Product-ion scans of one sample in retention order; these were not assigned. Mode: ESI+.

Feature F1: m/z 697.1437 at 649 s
++++ over 50%: 697.143
++ 5 to 20%: 117.095 447.296
+ up to 5%: 99.085 175.137 186.129 313.201 351.229 361.223 380.248 389.253 395.255 402.259 409.268 419.265 424.275 431.279 433.279 438.290 453.296 467.310 477.305 482.317 482.820 496.333 505.337 511.337 540.358 563.378 593.390 607.408 621.420 651.428 679.462 693.463 693.710

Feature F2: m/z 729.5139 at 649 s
++++ over 50%: 726.160 726.493 726.830
+++ 20 to 50%: 117.095 157.126 175.136 389.255 405.249 417.266 446.289 447.294 463.291 475.309 504.329 505.335 563.377 621.417 679.464 695.455 727.161
++ 5 to 20%: 99.085 115.079 186.129 233.177 380.248 388.247 409.270 438.291 467.310 496.330 521.331 533.352 562.370 579.373 637.414 727.488

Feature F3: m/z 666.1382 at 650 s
++++ over 50%: 117.095 389.252 409.269 438.290 447.294 467.309 505.335 563.377 621.418
+++ 20 to 50%: 157.125 175.136 186.127 233.177 313.201 331.210 351.228 371.242 380.247 409.771 438.792 448.296 467.811 496.331 496.834 506.341 525.352 525.853 554.373 564.379 622.422 662.783 663.119 663.452
++ 5 to 20%: 99.084 380.751 429.283

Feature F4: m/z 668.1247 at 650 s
++++ over 50%: 668.125
++ 5 to 20%: 117.095 380.248 389.253 409.269 438.290 438.792 447.294 467.310 467.813 496.332 505.334 525.351 563.376 621.418
+ up to 5%: 157.107 157.125 175.136 186.128 233.178 313.202 331.212 342.221 351.228 371.242 380.750 409.770 448.297 496.833 506.340 525.853 554.373 564.380 583.394 622.422

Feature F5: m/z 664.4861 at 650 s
++++ over 50%: 389.252 409.269 438.290 447.295 467.310 496.332 505.335 563.377 621.418
+++ 20 to 50%: 117.095 175.136 186.128 233.177 313.201 331.211 351.227 371.242 380.248 409.771 438.792 467.813 496.833 506.338 525.352 554.373 564.379 622.422 662.783
++ 5 to 20%: 157.124 390.255 448.296 487.326 525.854

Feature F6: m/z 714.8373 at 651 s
++++ over 50%: 711.483 711.817 712.152
+++ 20 to 50%: 712.485
++ 5 to 20%: 99.084 117.094 157.125 175.136 233.178 361.222 380.247 389.252 409.270 419.262 424.273 438.289 447.295 453.295 467.309 477.306 482.317 496.329 505.335 511.335 535.346 540.356 563.378 593.389 621.417 651.427 667.455 667.789 679.459 696.807 709.472 712.821

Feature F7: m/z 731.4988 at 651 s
++++ over 50%: 731.500
++ 5 to 20%: 99.085 117.095 175.137 389.252 409.269 417.267 446.287 447.294 467.312 475.310 504.328 505.334 533.349 563.375 621.417 679.462
+ up to 5%: 115.079 157.125 233.178 347.206 359.224 380.246 388.247 405.246 438.289 438.792 446.788 463.289 475.809 496.329 562.370 579.374 591.390 637.411 695.456

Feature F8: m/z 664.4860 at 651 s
++++ over 50%: 389.252 409.269 438.291 447.294 467.311 496.331 505.335 563.377 621.419
+++ 20 to 50%: 117.095 175.136 186.127 233.178 313.201 331.212 351.227 371.242 380.249 409.770 438.791 448.297 467.814 496.833 506.339 525.353 525.855 554.374 622.422 662.785
++ 5 to 20%: 99.085 115.079 380.751 390.256 429.285 564.380

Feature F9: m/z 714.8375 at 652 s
++++ over 50%: 711.483 711.818 712.153
+++ 20 to 50%: 117.095 175.137 389.252 419.263 424.275 438.288 447.294 477.304 482.315 505.338 511.339 535.346 563.377 593.386 621.417 651.431 667.792 679.462 709.470 712.485
++ 5 to 20%: 99.085 115.079 157.125 233.177 361.223 395.254 409.268 453.297 467.310 496.331 540.360 696.809 712.823

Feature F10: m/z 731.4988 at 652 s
++++ over 50%: 731.500
++ 5 to 20%: 117.095 389.251 409.271 417.266 438.290 446.288 447.294 475.309 504.328 505.338 563.378 621.417 679.461 695.454
+ up to 5%: 99.085 157.126 175.136 186.128 233.176 359.224 380.247 388.246 405.248 463.289 467.310 467.813 475.810 496.332 504.829 521.332 525.354 533.354 562.371 579.372 637.415

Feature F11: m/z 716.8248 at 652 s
++++ over 50%: 716.824
++ 5 to 20%: 117.095 389.252 395.253 409.268 424.276 438.290 447.293 453.297 467.309 482.316 505.337 511.337 563.378 621.417 651.429 679.460 709.472 714.234 714.483
+ up to 5%: 99.085 175.136 351.227 361.222 366.233 380.249 419.263 453.798 477.305 482.819 496.332 535.344 540.356 569.376 593.390 713.986

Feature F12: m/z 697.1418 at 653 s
++++ over 50%: 697.141
++ 5 to 20%: 87.049 115.079 117.095 157.126 175.136 186.127 233.178 373.241 375.237 380.247 389.252 402.261 409.267 419.263 424.276 431.278 433.280 438.290 447.295 453.296 460.304 467.312 482.317 489.326 491.319 496.333 505.335 518.348 549.361 563.378 607.405 621.415 679.461 693.459 693.707

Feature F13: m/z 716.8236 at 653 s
++++ over 50%: 716.823
++ 5 to 20%: 117.095 175.136 380.249 389.252 395.252 409.268 419.262 424.274 438.290 447.292 453.297 467.310 477.304 482.315 505.334 511.335 540.357 563.377 593.388 621.417 679.459 709.471 714.233 714.484
+ up to 5%: 99.085 157.126 361.221 366.232 453.798 482.818 496.330 535.347 569.379 651.430 713.981

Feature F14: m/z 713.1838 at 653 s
++++ over 50%: 117.095 175.136 424.274 447.293 505.335 511.336 563.376 679.459 709.469 711.483
+++ 20 to 50%: 87.048 99.084 115.079 157.126 186.127 313.202 361.221 380.247 389.252 395.252 409.268 419.263 424.777 438.290 453.294 453.798 467.311 477.305 482.315 496.331 511.839 535.344 540.357 593.387 621.420 651.431

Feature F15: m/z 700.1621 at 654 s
++++ over 50%: 696.807 697.142 697.475
+++ 20 to 50%: 697.810
++ 5 to 20%: 117.094 157.125 175.136 186.128 233.178 373.242 375.240 380.247 389.252 402.264 431.280 433.279 438.289 447.294 460.302 467.310 489.323 491.320 496.333 505.334 518.340 549.361 563.376 607.404 621.419 665.443 679.464 682.130 682.464 682.802 698.143 698.462

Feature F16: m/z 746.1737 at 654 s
++++ over 50%: 746.174
++ 5 to 20%: 117.094 157.126 175.136 380.248 389.251 409.269 410.260 438.287 439.281 447.295 467.309 468.302 496.329 497.322 505.334 525.349 526.343 555.362 563.375 621.417 679.458 681.439 737.502 739.484
+ up to 5%: 99.084 186.129 381.239 391.232 409.767 417.265 449.272 468.804 526.844 584.385 623.400

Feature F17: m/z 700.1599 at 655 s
++++ over 50%: 696.807 697.142 697.475
+++ 20 to 50%: 697.812
++ 5 to 20%: 99.084 117.094 157.126 175.136 226.955 233.177 375.235 389.251 402.262 409.268 431.282 433.278 438.290 447.292 460.302 467.310 489.321 491.320 496.330 505.335 518.343 525.353 549.358 563.378 607.404 621.420 665.443 679.461 682.133 682.464 698.146 698.458

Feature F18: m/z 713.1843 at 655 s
++++ over 50%: 99.085 117.095 157.126 175.136 380.248 389.253 395.252 409.268 419.263 424.274 438.288 447.293 453.294 467.310 477.302 482.315 496.329 505.335 511.336 540.357 563.376 593.385 621.417 651.429 679.460 709.471 711.482
+++ 20 to 50%: 115.079 186.127 361.220 366.232 453.796 482.817 525.354 535.346 569.377

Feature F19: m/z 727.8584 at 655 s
++++ over 50%: 99.085 117.095 175.136 186.129 380.248 388.247 389.251 405.247 409.266 417.264 438.289 446.285 447.294 467.310 475.308 504.328 505.333 533.349 563.376 621.417 679.457 695.453 701.816 702.147 725.238 725.491 725.822 726.153
+++ 20 to 50%: 233.177 463.286 475.809 496.331 525.348 637.412 701.475 724.989

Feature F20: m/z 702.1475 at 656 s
++++ over 50%: 702.148
++ 5 to 20%: 117.095 175.136 373.241 375.234 380.248 389.253 402.261 409.268 431.283 433.279 438.291 447.295 460.303 467.310 489.324 491.321 496.332 505.334 518.343 547.360 563.377 621.419 665.445 679.459 682.134 682.465 682.799
+ up to 5%: 99.083 157.125 186.128 233.177 431.785 489.825 518.846 607.403

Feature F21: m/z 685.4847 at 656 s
++++ over 50%: 682.131 682.466 682.800
+++ 20 to 50%: 683.135
++ 5 to 20%: 667.456 667.790 682.200 682.708 683.469
+ up to 5%: 115.080 117.095 175.136 233.178 313.202 351.229 380.247 389.251 409.267 409.774 438.290 438.793 447.292 467.310 467.808 496.329 505.334 525.353 563.375 621.416 622.417 668.124 679.459 680.463 681.949 682.957 683.804

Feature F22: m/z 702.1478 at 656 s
++++ over 50%: 702.148
++ 5 to 20%: 117.095 175.136 373.240 375.237 380.248 389.251 402.263 409.269 431.282 433.277 438.289 447.295 460.303 460.804 467.311 489.319 491.321 496.330 505.336 518.344 549.362 563.377 621.418 665.445 679.460 682.133 682.461
+ up to 5%: 99.085 233.177 371.245 438.791 489.827 525.354 547.362 607.404

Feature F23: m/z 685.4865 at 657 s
++++ over 50%: 682.131 682.465 682.800
+++ 20 to 50%: 683.133
++ 5 to 20%: 117.094 389.252 409.270 438.289 447.293 467.311 505.335 563.378 621.418 667.456 667.787 679.459 681.949 682.200 683.469
+ up to 5%: 157.127 175.136 186.128 233.178 371.243 380.248 409.770 438.792 467.811 496.331 496.833 525.352 668.126 680.462 682.707 682.953 683.804

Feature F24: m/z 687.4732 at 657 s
++++ over 50%: 687.473
+++ 20 to 50%: 667.457 667.791
++ 5 to 20%: 117.095 175.137 186.128 313.200 331.212 351.227 371.244 380.248 389.251 409.269 409.770 438.290 438.791 447.293 467.309 467.813 496.330 496.833 505.336 525.352 554.375 563.376 621.416 668.125 668.456 679.462 680.460
+ up to 5%: 157.107 233.176 525.856 622.423 685.456 685.706

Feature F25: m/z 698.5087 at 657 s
++++ over 50%: 696.807
+++ 20 to 50%: 117.095 157.125 175.136 186.128 233.178 373.241 375.237 380.249 389.252 402.261 409.269 431.282 433.278 438.290 447.292 460.303 467.310 489.320 491.318 496.331 505.335 518.344 525.351 547.362 549.363 563.376 607.401 621.417 665.442 679.462 696.713
++ 5 to 20%: 313.202 371.243 576.383 696.461

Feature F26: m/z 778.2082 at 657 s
++++ over 50%: 117.095 774.852 775.189 775.523
+++ 20 to 50%: 99.085 115.079 133.090 157.126 175.135 233.177 374.228 403.248 409.268 431.281 432.275 438.286 447.295 461.294 467.308 490.319 497.326 505.332 519.332 548.355 563.382 621.417 667.428 679.460 725.464 730.829 731.161 737.503 774.523 775.860
++ 5 to 20%: 186.127 577.375

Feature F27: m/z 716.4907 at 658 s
++++ over 50%: 716.491
++ 5 to 20%: 117.095 447.296
+ up to 5%: 99.084 175.137 361.223 380.250 389.254 395.254 409.269 419.263 424.274 438.290 438.793 453.296 453.799 467.312 477.305 482.318 489.324 496.331 505.337 511.338 511.839 525.352 535.347 540.359 563.377 569.380 593.390 621.419 651.430 679.461 709.472 714.235 714.484

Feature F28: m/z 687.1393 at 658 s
++++ over 50%: 687.140
++ 5 to 20%: 117.095 175.137 380.248 389.253 409.269 438.291 447.294 467.311 496.333 505.335 563.379 621.420 667.460 667.792 668.125 679.463
+ up to 5%: 157.108 157.125 186.128 233.177 313.202 331.212 351.229 371.244 409.773 438.792 448.298 467.813 496.832 525.354 525.855 554.374 564.382 583.394 680.465

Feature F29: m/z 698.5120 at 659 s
++++ over 50%: 117.095 175.137 389.253 402.262 409.271 431.280 433.278 438.291 447.296 460.304 467.311 489.324 491.319 496.333 505.337 563.376 621.420 665.447 679.462 696.808
+++ 20 to 50%: 157.126 233.178 373.240 375.237 380.250 489.829 496.834 518.346 525.353 547.364 549.364 554.374 607.403 696.464 696.718 696.964

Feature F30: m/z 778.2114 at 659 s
++++ over 50%: 117.095 175.137 432.274 447.296 490.316 679.464 737.501 774.859 775.195 775.529
+++ 20 to 50%: 99.084 115.079 133.089 157.108 157.127 186.127 233.178 377.217 389.255 409.271 435.262 438.290 461.294 467.315 467.812 496.333 505.337 519.333 548.357 563.376 577.378 621.422 635.425 725.469 774.527 775.860

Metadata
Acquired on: impact
Method: LC-MS C18 positive ESI, maXis Impact
Run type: pooled QC
Tags: Chagas, fecal, Trypanosoma cruzi
